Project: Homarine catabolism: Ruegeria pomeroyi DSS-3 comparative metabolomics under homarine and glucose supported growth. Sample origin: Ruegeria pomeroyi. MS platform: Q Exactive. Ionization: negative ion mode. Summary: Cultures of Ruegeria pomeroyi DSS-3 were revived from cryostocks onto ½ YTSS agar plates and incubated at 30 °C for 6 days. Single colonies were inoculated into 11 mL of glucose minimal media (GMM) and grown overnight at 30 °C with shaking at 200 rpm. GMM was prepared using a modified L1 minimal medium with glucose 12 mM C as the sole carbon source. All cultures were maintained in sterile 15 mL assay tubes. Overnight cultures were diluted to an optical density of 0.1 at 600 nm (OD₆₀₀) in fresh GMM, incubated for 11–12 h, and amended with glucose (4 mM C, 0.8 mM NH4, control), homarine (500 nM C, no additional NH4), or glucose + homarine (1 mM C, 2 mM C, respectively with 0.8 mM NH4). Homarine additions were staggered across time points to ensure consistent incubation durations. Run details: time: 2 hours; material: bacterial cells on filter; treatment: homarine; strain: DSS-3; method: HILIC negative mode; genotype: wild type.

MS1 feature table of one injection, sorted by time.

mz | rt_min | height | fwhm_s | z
136.8907 | 9.06 | 2.0e5 | 55 | -
188.0922 | 9.06 | 1.6e5 | 18 | -
130.0400 | 9.06 | 1.6e5 | 7 | -
212.9281 | 9.06 | 9.4e4 | 38 | -
185.0825 | 9.06 | 5.8e4 | 16 | -
273.1014 | 9.06 | 5.1e4 | 22 | -
210.0783 | 9.06 | 4.5e4 | 5 | -
174.0667 | 9.06 | 3.4e4 | 5 | -
80.9640 | 9.07 | 3.5e5 | 9 | -
155.9102 | 9.07 | 2.2e5 | 14 | 1
211.9308 | 9.07 | 1.2e5 | 26 | -
132.8991 | 9.07 | 3.9e4 | 29 | -
155.0010 | 9.07 | 3.5e4 | 8 | -
109.0395 | 9.09 | 3.6e5 | 6 | -
209.9337 | 9.09 | 2.9e5 | 58 | -
138.0298 | 9.09 | 3.5e4 | 6 | -
76.9868 | 9.09 | 3.4e4 | 21 | -
259.1300 | 9.10 | 1.2e5 | 22 | -
135.8938 | 9.10 | 7.1e4 | 56 | -
164.0345 | 9.10 | 4.3e4 | 21 | -
210.8419 | 9.10 | 4.3e4 | 19 | -
135.0554 | 9.10 | 3.5e4 | 13 | -
95.9790 | 9.12 | 2.9e5 | 39 | -
156.0425 | 9.12 | 1.1e5 | 10 | -
109.0395 | 9.13 | 3.4e5 | 5 | -
225.0257 | 9.13 | 2.0e5 | 29 | -
313.9084 | 9.13 | 1.4e5 | 28 | -
152.8828 | 9.13 | 6.2e4 | 35 | -
317.0588 | 9.13 | 3.5e4 | 24 | -
281.2487 | 9.13 | 3.4e4 | 11 | -
227.0227 | 9.15 | 8.1e4 | 25 | -
150.8857 | 9.15 | 7.6e4 | 41 | -
223.0286 | 9.16 | 2.1e5 | 28 | -
319.0557 | 9.18 | 4.6e4 | 21 | -
129.0547 | 9.18 | 3.5e4 | 16 | -
156.0559 | 9.18 | 3.4e4 | 8 | -
91.0289 | 9.20 | 2.6e5 | 13 | -
131.0353 | 9.20 | 2.1e5 | 7 | -
159.0668 | 9.20 | 1.8e5 | 28 | -
118.0399 | 9.20 | 1.5e5 | 12 | -
107.0432 | 9.20 | 1.3e5 | 13 | -
147.0667 | 9.20 | 1.2e5 | 6 | -
189.0774 | 9.20 | 1.0e5 | 4 | -
108.9007 | 9.20 | 8.0e4 | 14 | -
202.0728 | 9.20 | 7.1e4 | 13 | -
162.0777 | 9.20 | 6.7e4 | 5 | -
210.0780 | 9.20 | 5.8e4 | 10 | -
89.0133 | 9.20 | 5.8e4 | 10 | -
333.9157 | 9.20 | 5.1e4 | 27 | -
183.0670 | 9.20 | 4.2e4 | 9 | -
311.1688 | 9.20 | 3.4e4 | 25 | -
314.9054 | 9.21 | 1.8e5 | 48 | -
130.9952 | 9.21 | 1.7e5 | 35 | -
329.9227 | 9.21 | 1.5e5 | 44 | -
132.9533 | 9.21 | 1.2e5 | 32 | -
238.1277 | 9.21 | 4.0e4 | 37 | -
132.0192 | 9.21 | 3.6e4 | 10 | -
187.0970 | 9.23 | 1.5e5 | 19 | -
406.9024 | 9.23 | 4.2e4 | 30 | -
331.9189 | 9.24 | 1.6e5 | 62 | -
122.0349 | 9.27 | 3.3e5 | 5 | -
288.9090 | 9.27 | 3.2e5 | 63 | -
163.0617 | 9.27 | 2.8e5 | 6 | -
133.0510 | 9.27 | 2.8e5 | 8 | -
134.0349 | 9.27 | 2.8e5 | 6 | -
136.0506 | 9.27 | 2.8e5 | 15 | -
82.0399 | 9.27 | 2.4e5 | 6 | -
72.9919 | 9.27 | 1.9e5 | 4 | -
164.8387 | 9.27 | 1.8e5 | 5 | -
175.0619 | 9.27 | 1.7e5 | 6 | -
179.0567 | 9.27 | 1.7e5 | 6 | -
108.0192 | 9.27 | 1.5e5 | 4 | -
84.0192 | 9.27 | 1.5e5 | 5 | -
111.0189 | 9.27 | 1.3e5 | 11 | -
112.0141 | 9.27 | 1.3e5 | 4 | -
137.0346 | 9.27 | 1.2e5 | 8 | -
125.0346 | 9.27 | 1.2e5 | 14 | -
135.0666 | 9.27 | 1.1e5 | 6 | -
152.0456 | 9.27 | 1.1e5 | 4 | -
113.0345 | 9.27 | 1.1e5 | 6 | -
156.9957 | 9.27 | 1.1e5 | 5 | -
96.9590 | 9.27 | 1.1e5 | 6 | -
160.0622 | 9.27 | 1.0e5 | 6 | -
140.0456 | 9.27 | 1.0e5 | 5 | -
166.0613 | 9.27 | 9.1e4 | 7 | -
84.0079 | 9.27 | 7.3e4 | 80 | -
366.8863 | 9.27 | 7.3e4 | 5 | -
164.0457 | 9.27 | 7.0e4 | 9 | -
139.0503 | 9.27 | 6.9e4 | 13 | -
88.9868 | 9.27 | 6.5e4 | 6 | -
138.0305 | 9.27 | 6.5e4 | 4 | -
191.0567 | 9.27 | 6.3e4 | 5 | -
126.9025 | 9.27 | 6.2e4 | 8 | -
87.0188 | 9.27 | 5.6e4 | 11 | -
116.0342 | 9.27 | 5.4e4 | 36 | -
102.0185 | 9.27 | 5.3e4 | 10 | -
100.0029 | 9.27 | 4.9e4 | 6 | -
204.0886 | 9.27 | 4.7e4 | 7 | -
112.9220 | 9.27 | 4.6e4 | 9 | -
178.0615 | 9.27 | 4.6e4 | 10 | -
